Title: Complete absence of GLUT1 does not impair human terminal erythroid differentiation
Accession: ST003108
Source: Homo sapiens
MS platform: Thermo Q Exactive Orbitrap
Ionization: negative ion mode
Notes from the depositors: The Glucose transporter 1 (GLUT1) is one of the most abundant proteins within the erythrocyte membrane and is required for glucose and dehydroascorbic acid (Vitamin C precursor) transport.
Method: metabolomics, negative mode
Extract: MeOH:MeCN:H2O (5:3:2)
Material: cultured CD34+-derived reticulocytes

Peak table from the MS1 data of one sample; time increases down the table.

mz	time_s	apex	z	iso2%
94.9791	55	3.7e4	-	-
162.9590	55	2.7e4	-	-
100.9631	55	1.3e4	-	-
296.9193	55	6.7e3	-	-
132.9451	55	5.7e3	-	-
262.9550	55	4.9e3	-	-
200.9539	55	3.6e3	-	-
123.9792	55	2.9e3	-	-
200.9232	55	2.8e3	-	-
158.9430	55	2.7e3	-	-
320.9134	55	2.7e3	-	-
408.8545	55	2.4e3	-	-
220.8867	55	7.5e3	-	-
338.9298	55	6.8e3	-	-
302.8643	55	6.3e3	-	-
116.9581	55	5.3e3	-	-
378.8648	55	4.4e3	-	-
302.8902	55	4.0e3	-	-
304.9069	55	3.5e3	-	-
318.8382	55	3.4e3	-	-
394.8386	55	2.9e3	-	-
527.9702	55	2.8e3	-	-
260.8487	55	2.5e3	-	-
460.8676	55	2.5e3	-	-
410.8701	55	2.1e3	-	-
99.0185	55	2.1e3	-	-
302.9477	56	2.4e3	-	-
180.9511	56	2.4e3	-	-
125.0594	56	2.1e3	-	-
113.0593	56	2.0e3	-	-
368.8362	57	3.7e3	-	-
113.0342	57	2.2e3	-	-
310.9352	57	4.9e3	-	-
278.8457	57	3.7e3	-	-
408.8288	57	2.7e3	-	-
171.0264	58	4.6e3	-	-
162.9669	58	2.0e4	-	-
189.0161	58	2.0e4	-	-
244.9055	58	1.4e4	-	-
162.8923	58	1.3e4	-	-
310.8777	58	7.6e3	-	-
134.9718	58	7.3e3	-	-
158.8920	58	6.2e3	-	-
505.9883	58	5.9e3	-	-
112.0390	58	5.7e3	-	-
366.8439	58	4.4e3	-	-
152.9381	58	4.3e3	-	-
326.8515	58	4.2e3	-	-
244.9629	58	4.1e3	-	-
101.9793	58	3.6e3	-	-
184.9492	58	3.5e3	-	-
286.9737	58	3.4e3	-	-
197.0036	58	3.1e3	-	-
204.9902	58	2.9e3	-	-
144.9742	58	2.9e3	-	-
284.8982	58	2.8e3	-	-
124.0390	58	2.6e3	-	-
264.9268	58	2.3e3	-	-
226.9655	58	2.0e3	-	-
304.9641	58	2.0e3	-	-
176.9350	58	1.9e3	-	-
377.0038	58	1.9e3	-	-
116.0703	58	1.6e3	-	-
100.9841	59	1.0e4	-	-
260.8795	59	5.5e3	-	-
392.8807	59	3.9e3	-	-
99.0436	59	3.1e3	-	-
294.9039	59	2.8e3	-	-
216.8628	59	2.2e3	-	-
158.9690	59	2.0e3	-	-
96.9748	59	1.8e3	-	-
161.0209	59	3.8e3	-	-
198.0401	59	2.3e3	-	-
334.8964	60	4.4e3	-	-
282.9576	60	1.9e3	-	-
392.1497	60	2.1e3	-	-
384.8102	61	3.2e3	-	-
803.1066	61	1.7e3	-	-
199.0063	61	5.2e3	-	-
376.9065	61	2.5e3	-	-
302.9476	61	2.4e3	-	-
418.1287	61	2.2e3	-	-
342.8830	62	3.8e3	-	-
228.0299	62	1.7e3	-	-
242.9052	62	1.6e3	-	-
78.9173	62	7.3e3	-	-
177.9850	62	3.9e3	-	-
216.0169	62	2.9e3	-	-
351.2031	62	2.1e3	-	-
184.0476	62	1.9e3	-	-
135.0492	63	2.8e3	-	-
667.1414	63	2.0e3	-	-
125.0594	63	1.7e3	-	-
199.0969	63	1.7e3	-	-
346.8334	63	1.7e3	-	-
108.0202	63	1.4e3	-	-
220.9441	63	1.1e4	-	-
286.9163	63	6.2e3	-	-
189.1124	63	5.2e3	-	-
241.1079	63	3.4e3	-	-
214.9390	63	2.7e3	-	-
90.9343	63	2.4e3	-	-
400.8678	63	2.4e3	-	-
232.0588	63	2.4e3	-	-
196.8683	63	2.1e3	-	-
211.9993	63	2.1e3	-	-
730.1790	63	1.9e3	-	-
284.2674	63	1.9e3	-	-
161.0345	63	1.9e3	-	-
174.9460	63	1.8e3	-	-
204.9126	64	1.3e4	-	-
172.0224	64	2.4e3	-	-
280.9204	64	2.2e3	-	-
448.8468	64	1.7e3	-	-
326.9090	64	5.6e3	-	-
239.0772	64	2.5e3	-	-
296.9515	64	2.3e3	-	-
123.0550	64	1.7e3	-	-
102.0626	64	1.7e3	-	-
186.0632	64	1.6e3	-	-
85.0028	64	1.5e3	-	-
211.0395	65	2.0e3	-	-
74.9901	65	1.9e3	-	-
280.8614	65	1.9e3	-	-
408.8285	65	1.6e3	-	-
91.0283	65	1.6e3	-	-
274.8859	65	1.3e3	-	-
178.9330	65	1.1e4	-	-
138.9402	65	3.3e3	-	-
167.0191	65	2.8e3	-	-
266.9411	65	2.3e3	-	-
282.9359	65	2.1e3	-	-
236.9178	65	1.8e3	-	-
108.0440	65	1.7e3	-	-
127.0499	65	1.4e3	-	-
114.9326	66	1.3e4	-	-
180.9301	66	2.1e3	-	-
164.9771	66	2.1e3	-	-
110.8976	66	2.1e3	-	-
352.9457	66	1.8e3	-	-
671.0993	66	1.8e3	-	-
118.9312	66	1.7e3	-	-
236.8871	66	1.6e3	-	-
146.0235	66	1.5e4	-	-
178.0500	66	2.5e3	-	-
82.0282	66	2.3e3	-	-
240.9460	66	2.0e3	-	-
121.0394	66	1.7e3	-	-
640.1287	66	1.6e3	-	-
250.9550	66	1.5e3	-	-
256.9205	66	1.3e3	-	-
186.1126	67	2.6e3	-	-
216.0543	67	1.5e3	-	-
92.9998	67	1.3e3	-	-
228.9314	67	1.3e4	-	-
236.8924	67	2.0e3	-	-
384.8679	67	1.8e3	-	-
252.9252	67	1.8e3	-	-
141.0545	67	1.4e3	-	-
260.8487	68	3.3e3	-	-
172.9280	68	2.8e3	-	-
147.0269	68	1.9e3	-	-
224.9154	68	1.6e3	-	-
118.9254	68	4.3e3	-	-
304.9399	68	2.3e3	-	-
294.9361	68	2.0e3	-	-
154.9352	68	1.3e3	-	-
140.0340	69	1.2e3	-	-
246.9299	69	1.2e3	-	-
351.2030	70	1.6e3	-	-
250.1447	70	1.5e3	-	-
270.9424	70	5.0e3	-	-
164.9627	70	2.0e3	-	-
191.0189	70	1.7e3	-	-
156.9539	71	2.8e3	-	-
145.0314	71	1.7e3	-	-
211.0394	71	1.6e3	-	-
144.0735	71	1.5e3	-	-
212.8487	71	1.4e3	-	-
156.9241	71	1.3e3	-	-
199.0969	71	1.2e3	-	-
78.9173	71	6.8e3	-	-
234.8719	71	2.0e3	-	-
210.9173	71	2.0e3	-	-
91.0285	71	1.9e3	-	-
288.8874	71	1.2e3	-	-
164.0706	72	1.4e4	-	-
198.9652	72	2.3e3	-	-
163.0390	72	1.7e3	-	-
326.9298	72	1.7e3	-	-
671.0995	72	1.7e3	-	-
83.0487	72	1.6e3	-	-
80.9152	73	7.4e3	-	-
99.9242	73	5.1e3	-	-
171.0653	73	1.7e3	-	-
194.8761	73	2.4e3	-	-
803.1062	73	2.1e3	-	-
508.1218	73	1.8e3	-	-
227.1649	73	1.8e3	-	-
278.1841	73	1.6e3	-	-
